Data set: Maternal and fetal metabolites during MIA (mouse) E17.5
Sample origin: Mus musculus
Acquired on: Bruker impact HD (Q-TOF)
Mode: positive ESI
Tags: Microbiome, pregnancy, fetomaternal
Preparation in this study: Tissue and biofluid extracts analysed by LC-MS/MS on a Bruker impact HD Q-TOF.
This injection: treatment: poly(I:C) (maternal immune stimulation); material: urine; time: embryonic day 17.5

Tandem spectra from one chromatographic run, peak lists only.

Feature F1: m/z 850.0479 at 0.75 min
<pre>
161.014	67
543.960	92
563.969	83
594.033	70
675.976	127
693.989	62
807.934	139
808.000	1000
809.013	208
850.046	232
</pre>

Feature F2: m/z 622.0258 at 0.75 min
<pre>
212.914	57
246.921	62
267.938	119
281.956	66
391.991	62
399.013	55
477.994	88
523.185	58
540.009	66
622.027	1000
</pre>

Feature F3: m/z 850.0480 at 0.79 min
<pre>
173.043	40
262.985	49
543.966	106
554.019	44
675.968	86
691.686	44
807.916	47
808.003	1000
808.994	249
850.050	437
</pre>

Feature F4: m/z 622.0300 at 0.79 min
<pre>
83.019	69
155.032	65
314.988	71
353.963	78
413.970	69
442.919	65
476.017	67
540.013	135
558.827	61
622.031	1000
</pre>

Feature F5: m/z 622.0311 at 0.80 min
<pre>
231.908	117
247.933	78
376.006	72
393.974	123
413.953	65
446.869	67
476.003	99
486.054	70
540.007	188
622.031	1000
</pre>

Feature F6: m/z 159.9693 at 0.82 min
<pre>
97.969	129
101.006	201
113.964	267
128.950	92
133.989	76
136.952	79
141.957	313
142.083	76
149.985	73
159.968	1000
</pre>

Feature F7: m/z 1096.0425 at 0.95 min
<pre>
160.001	137
160.052	142
171.061	250
174.031	167
175.042	235
177.105	167
213.007	137
690.742	142
943.906	142
943.993	1000
</pre>

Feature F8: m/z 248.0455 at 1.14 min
<pre>
118.087	496
184.097	182
200.986	205
218.950	174
220.049	1000
221.029	202
224.001	267
224.931	182
230.103	291
231.109	306
</pre>

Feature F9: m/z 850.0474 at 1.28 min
<pre>
182.971	52
245.940	72
461.001	50
461.973	52
563.965	52
675.993	145
808.004	1000
808.982	99
809.008	104
850.039	342
</pre>

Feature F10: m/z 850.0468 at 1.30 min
<pre>
218.970	89
261.963	86
583.990	116
655.977	86
675.963	89
806.359	102
807.927	205
807.998	1000
809.012	194
850.051	428
</pre>

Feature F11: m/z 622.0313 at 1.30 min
<pre>
269.947	81
307.957	78
309.959	103
331.957	90
352.951	74
371.966	96
411.989	85
452.156	74
540.003	105
622.034	1000
</pre>

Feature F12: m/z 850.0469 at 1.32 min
<pre>
177.983	112
409.957	77
411.943	128
450.071	75
651.465	100
675.985	216
807.999	1000
808.995	141
809.043	109
850.049	351
</pre>
